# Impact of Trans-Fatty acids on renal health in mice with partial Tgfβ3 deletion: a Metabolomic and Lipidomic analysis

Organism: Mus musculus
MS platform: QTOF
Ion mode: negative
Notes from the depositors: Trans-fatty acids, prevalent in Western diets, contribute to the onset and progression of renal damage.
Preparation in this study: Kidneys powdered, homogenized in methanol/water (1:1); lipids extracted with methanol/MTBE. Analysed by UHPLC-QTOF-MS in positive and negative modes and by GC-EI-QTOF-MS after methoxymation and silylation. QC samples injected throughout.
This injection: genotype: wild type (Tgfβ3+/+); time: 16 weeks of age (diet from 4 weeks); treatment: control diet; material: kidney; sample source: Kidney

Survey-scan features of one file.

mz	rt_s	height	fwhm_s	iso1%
150.980	11	1.1e3	32	-
235.926	15	1.9e3	17	-
327.969	16	9.9e2	13	-
221.975	21	1.2e3	11	-
330.976	21	9.7e2	29	-
256.952	31	1.7e3	7	-
225.003	31	1.2e3	9	-
408.789	37	3.8e3	4	-
453.787	37	3.6e3	4	-
262.859	37	3.5e3	4	-
88.970	37	3.5e3	8	-
263.866	37	3.3e3	5	-
130.888	37	2.9e3	4	-
188.933	37	2.6e3	5	-
144.943	37	2.6e3	5	-
288.936	37	2.2e3	4	-
70.999	37	2.0e3	4	-
275.906	37	1.4e3	4	-
424.785	37	1.0e3	8	-
234.914	37	1.0e3	4	-
344.864	37	9.8e2	23	-
278.906	37	9.7e2	6	-
100.953	38	3.5e3	5	-
306.908	38	1.9e3	4	-
305.861	38	1.6e3	5	-
221.972	38	1.6e3	9	-
176.949	38	1.5e3	6	-
215.866	38	1.5e3	6	-
57.962	38	1.3e3	6	-
521.774	38	1.2e3	5	-
56.964	38	1.1e3	5	-
666.005	38	1.1e3	5	-
414.005	38	1.0e3	6	-
137.987	38	9.6e2	8	-
258.916	39	3.8e3	4	-
189.932	39	3.2e3	5	-
221.947	39	3.2e3	5	-
104.929	39	3.1e3	5	-
181.978	39	1.5e3	5	-
297.899	39	1.3e3	4	-
520.911	40	2.8e3	5	-
127.051	42	2.4e3	4	-
394.054	42	2.4e3	4	-
217.119	42	1.4e3	12	-
173.966	42	1.2e3	9	-
309.016	43	3.7e3	4	-
327.031	43	3.6e3	8	-
304.062	43	2.8e3	4	-
140.035	43	2.7e3	4	-
150.042	43	2.7e3	6	-
321.131	43	1.9e3	4	-
369.098	43	1.8e3	7	-
141.981	43	1.5e3	4	-
377.019	43	1.5e3	5	-
149.046	43	1.5e3	4	-
332.994	43	1.5e3	8	-
206.002	43	1.2e3	4	-
85.030	44	3.9e3	5	-
108.902	44	3.7e3	6	-
377.085	44	3.4e3	5	-
71.014	44	3.3e3	6	-
98.007	44	3.2e3	5	-
252.992	44	2.9e3	6	-
94.981	44	2.8e3	7	-
418.028	44	2.8e3	5	-
129.019	44	2.7e3	9	-
144.872	44	2.6e3	6	-
79.958	44	2.2e3	5	-
294.039	44	2.2e3	7	-
103.004	44	1.9e3	4	-
120.013	44	1.8e3	8	-
484.042	44	1.8e3	4	-
95.014	44	1.8e3	6	-
177.041	44	1.6e3	7	-
488.005	44	1.5e3	4	-
189.989	44	1.3e3	6	-
300.040	44	1.2e3	4	-
200.863	44	1.2e3	6	-
395.005	44	1.1e3	6	-
117.019	44	1.0e3	8	-
73.030	44	1.0e3	4	-
507.068	45	3.8e3	4	-
383.111	45	3.7e3	7	-
485.087	45	3.5e3	4	-
411.108	45	3.2e3	5	-
148.008	45	2.7e3	8	-
147.031	45	2.5e3	5	-
523.043	45	2.3e3	5	-
212.002	45	2.2e3	5	-
207.837	45	1.8e3	5	-
204.005	45	1.7e3	6	-
560.152	45	1.5e3	4	-
308.099	45	1.3e3	4	-
214.909	45	1.2e3	4	-
291.007	45	9.6e2	5	-
279.091	46	3.1e3	10	-
347.993	46	3.0e3	6	-
313.100	46	2.9e3	8	-
436.008	46	2.8e3	5	-
277.074	46	2.5e3	5	-
324.095	46	2.3e3	7	-
242.982	46	2.2e3	5	-
205.841	46	1.9e3	6	-
185.995	46	1.9e3	5	-
379.088	46	1.8e3	9	-
450.139	46	1.6e3	6	-
338.109	46	1.5e3	10	-
403.149	46	1.4e3	10	-
249.880	46	1.4e3	5	-
282.931	46	1.3e3	6	-
455.043	46	1.3e3	4	-
389.135	46	1.2e3	5	-
333.060	46	1.2e3	5	-
177.845	47	3.9e3	4	-
442.126	47	3.7e3	5	-
294.070	47	3.6e3	6	-
217.054	47	3.3e3	6	-
146.983	47	3.2e3	7	-
311.884	47	2.8e3	5	-
530.141	47	2.5e3	6	-
170.869	47	2.3e3	5	-
235.942	47	2.2e3	5	-
275.909	47	2.2e3	6	-
199.037	47	2.1e3	10	-
181.838	47	1.9e3	5	-
202.879	47	1.9e3	8	-
236.021	47	1.8e3	8	-
247.064	47	1.7e3	5	-
397.904	47	1.6e3	5	-
168.872	47	1.5e3	4	-
144.067	47	1.4e3	5	-
283.938	47	1.3e3	5	-
221.927	47	1.3e3	5	-
399.902	47	1.3e3	5	-
158.890	47	1.1e3	6	-
524.177	47	1.1e3	7	-
193.857	47	1.0e3	5	-
549.175	47	1.0e3	4	-
107.908	47	9.6e2	5	-
329.190	48	3.6e3	5	-
305.921	48	3.4e3	7	-
367.927	48	3.0e3	4	-
221.846	48	2.7e3	4	-
148.909	48	2.6e3	8	-
231.968	48	2.6e3	5	-
244.084	48	2.4e3	6	-
365.923	48	2.3e3	5	-
289.907	48	2.1e3	9	-
376.067	48	2.0e3	12	-
203.014	48	1.9e3	4	-
362.936	48	1.9e3	6	-
274.917	48	1.7e3	5	-
217.931	48	1.7e3	8	-
125.097	48	1.5e3	7	-
93.909	48	1.5e3	10	-
186.114	48	1.4e3	5	-
120.898	48	1.4e3	4	-
148.980	48	1.3e3	4	-
269.838	48	1.2e3	6	-
183.879	48	1.2e3	5	-
106.899	48	1.2e3	7	-
223.923	48	1.1e3	10	-
237.080	48	1.0e3	7	-
191.861	48	1.0e3	5	-
207.069	48	1.0e3	7	-
118.899	49	3.9e3	7	-
114.025	49	3.7e3	7	-
180.918	49	3.3e3	6	-
363.926	49	3.2e3	6	-
269.958	49	2.8e3	5	-
122.876	49	2.7e3	5	-
172.098	49	2.6e3	4	-
90.904	49	1.9e3	9	-
570.173	49	1.9e3	6	-
182.059	49	1.6e3	7	-
291.903	49	1.5e3	9	-
225.019	49	1.5e3	7	-
143.952	49	1.5e3	5	-
364.930	49	1.3e3	6	-
217.012	49	1.2e3	5	-
315.097	49	1.1e3	6	-
176.907	49	1.0e3	14	-
155.952	49	1.0e3	4	-
144.959	50	3.0e3	6	-
414.166	50	2.8e3	4	-
1010.026	50	2.6e3	6	-
201.039	50	2.5e3	7	-
211.001	50	2.5e3	16	-
171.103	50	1.8e3	7	-
157.012	50	1.8e3	13	-
144.991	50	1.8e3	8	-
188.949	50	1.5e3	15	-
136.863	50	1.4e3	9	-
236.097	50	1.3e3	6	-
68.996	50	1.2e3	9	-
201.113	50	1.1e3	6	-
132.012	50	1.1e3	6	-
225.055	50	1.0e3	10	-
228.989	50	1.0e3	16	-
249.079	50	9.9e2	8	-
134.865	51	3.5e3	14	-
230.986	51	3.2e3	11	-
382.003	51	2.5e3	6	-
322.044	51	2.4e3	16	-
353.049	51	1.5e3	4	-
137.025	51	1.5e3	7	-
375.951	51	1.4e3	7	-
629.136	51	1.2e3	12	-
225.150	51	9.7e2	4	-
171.006	52	3.3e3	16	-
132.868	52	3.2e3	12	-
197.060	52	2.5e3	12	-
227.071	52	1.5e3	11	-
165.979	52	1.3e3	4	-
299.028	52	1.3e3	6	-
186.866	52	1.2e3	6	-
255.066	52	1.0e3	10	-
351.218	52	1.0e3	6	-
329.233	53	2.0e3	7	-
311.086	53	1.8e3	4	-
147.068	53	9.9e2	6	-
136.910	54	3.8e3	113	-
357.090	54	3.5e3	13	19
215.052	54	2.8e3	11	-
280.983	54	2.8e3	13	-
330.979	54	2.7e3	15	-
209.085	54	2.2e3	6	-
128.959	54	1.3e3	10	-
288.970	54	1.2e3	5	-
196.055	54	1.1e3	9	-
166.920	55	3.8e3	26	-
196.894	55	2.1e3	36	-
210.911	55	2.0e3	19	-
327.135	55	1.9e3	6	-
346.056	55	1.7e3	28	-
241.052	55	1.5e3	12	-
417.073	55	1.4e3	4	-
128.933	55	1.3e3	29	-
262.971	55	1.3e3	7	-
303.944	55	1.3e3	4	-
147.902	55	1.2e3	58	-
325.053	55	1.1e3	12	-
465.979	55	1.0e3	4	-
184.946	55	1.0e3	11	-
145.098	55	9.9e2	13	-
280.061	56	3.7e3	6	-
243.028	56	2.8e3	19	-
239.115	56	1.3e3	7	-
318.086	56	1.3e3	12	-
456.157	56	1.2e3	12	-
301.052	56	1.2e3	9	-
221.945	56	1.1e3	9	-
261.873	57	2.7e3	20	-
346.169	57	1.7e3	5	-
230.945	57	1.2e3	16	-
229.848	57	1.2e3	25	-
198.916	57	1.0e3	19	-
241.893	57	9.8e2	32	-
172.960	57	9.8e2	37	-
163.897	58	2.4e3	22	-
230.855	58	2.3e3	23	-
164.928	58	1.9e3	74	-
255.908	58	1.4e3	18	-
275.890	59	1.9e3	14	-
214.861	59	1.2e3	13	-
223.099	59	1.1e3	11	-
244.871	60	1.5e3	17	-
255.106	60	1.3e3	10	-
459.203	61	2.0e3	6	32
449.175	61	1.1e3	6	-
267.113	62	3.7e3	6	-
558.119	62	3.2e3	5	30
380.976	62	2.4e3	17	-
290.091	63	1.8e3	15	-
195.139	63	1.4e3	5	-
236.105	63	1.4e3	5	-
221.154	63	1.3e3	6	-
1047.938	63	1.3e3	44	-
327.182	63	1.2e3	19	-
294.182	63	1.2e3	16	-
343.249	63	1.0e3	11	-
156.996	64	3.4e3	77	-
247.857	64	1.5e3	30	-
381.232	64	1.0e3	40	-
165.913	65	2.4e3	32	-
430.974	65	2.0e3	14	-
337.205	69	1.3e3	67	-
480.970	70	1.5e3	14	-
371.207	70	1.1e3	5	-
327.186	70	1.1e3	7	-
158.943	71	1.3e3	77	-
393.114	71	1.0e3	17	-
283.137	72	2.9e3	7	22
311.223	72	2.6e3	10	29
411.103	72	1.2e3	12	-
387.287	72	1.0e3	6	-
530.966	76	1.4e3	15	-
221.947	76	9.8e2	24	-
142.897	78	1.1e3	120	-
188.949	78	1.0e3	8	-
315.254	80	2.1e3	6	-
221.951	80	1.2e3	5	-
233.155	80	9.6e2	9	-
385.224	82	2.4e3	6	28
61.989	82	1.7e3	41	-
379.217	82	1.1e3	7	-
102.934	82	1.1e3	40	-
417.228	83	2.8e3	6	23
1186.151	85	1.7e3	5	-
350.126	85	1.2e3	7	-
333.136	85	1.2e3	10	-
100.953	85	1.2e3	32	-
580.964	89	1.1e3	15	-
188.948	93	9.9e2	39	-
323.169	94	1.4e3	17	-
293.211	95	1.1e3	12	-
485.140	96	1.6e3	21	46
271.228	97	1.0e3	15	-
664.066	98	1.4e3	15	46
279.164	99	2.2e3	8	-
440.151	99	9.8e2	8	-
492.355	101	1.2e3	5	-
255.233	102	1.2e3	9	-
229.011	103	1.3e3	150	-
277.185	103	1.2e3	9	-
248.081	104	2.1e3	55	-
197.028	104	1.5e3	17	-
281.968	104	1.0e3	42	-
319.228	105	1.9e3	12	-
485.279	106	2.9e3	7	32
183.012	106	2.9e3	9	-
379.157	106	1.6e3	7	-
343.229	106	1.4e3	18	-
529.307	106	1.4e3	6	-
253.920	106	1.1e3	35	-
630.961	106	1.1e3	17	-
235.925	108	1.6e3	57	-
236.952	109	1.1e3	5	-
145.897	110	1.1e3	101	-
433.966	111	1.0e3	24	-
983.992	113	2.0e3	506	-
102.934	113	1.4e3	31	-
361.168	117	9.7e2	6	-
186.936	120	1.2e3	143	-
329.956	120	9.6e2	42	-
291.201	121	1.0e3	9	-
386.237	122	1.2e3	7	-
531.273	123	3.2e3	9	29
303.031	123	1.2e3	118	-
450.263	124	2.0e3	7	-
410.237	124	1.5e3	6	-
393.172	125	2.2e3	9	-
327.233	129	3.7e3	7	23
526.285	129	1.7e3	6	-
538.315	129	1.3e3	14	-
664.300	130	1.4e3	10	42
279.233	131	1.8e3	17	-
680.317	131	1.7e3	8	-
645.201	131	1.3e3	7	-
598.253	131	1.2e3	5	-
520.269	131	1.1e3	7	-
299.259	132	1.3e3	13	-
152.994	132	1.2e3	68	-
616.300	132	1.1e3	11	-
355.987	133	1.9e3	121	-
640.300	133	1.3e3	7	-
656.319	133	1.3e3	8	40
632.318	134	1.3e3	9	-
176.950	134	9.6e2	34	-
362.237	135	2.0e3	7	-
235.926	136	2.0e3	10	-
150.981	136	9.7e2	230	-
592.266	138	1.9e3	8	-
624.202	139	1.2e3	8	-
154.975	140	3.0e3	157	-
353.206	140	2.1e3	45	-
669.201	140	1.2e3	15	-
600.203	141	1.6e3	9	47
108.989	142	2.2e3	118	-
295.228	142	1.4e3	6	-
100.953	144	1.2e3	47	-
299.026	144	1.0e3	58	-
614.341	145	3.2e3	13	27
434.237	145	1.1e3	7	-
557.289	148	3.0e3	8	33
226.998	149	3.7e3	157	-
114.949	149	1.2e3	16	-
221.972	149	1.1e3	18	-
469.284	150	1.8e3	8	33
502.292	150	1.2e3	6	-
407.188	151	1.2e3	9	-
388.253	152	1.1e3	5	-
590.346	153	3.5e3	10	32
211.021	153	1.7e3	193	-
235.925	153	1.5e3	22	-
281.967	154	1.4e3	148	-
734.144	155	9.6e2	17	-
403.049	156	2.0e3	223	-
656.378	156	1.1e3	10	-
526.294	157	2.6e3	8	32
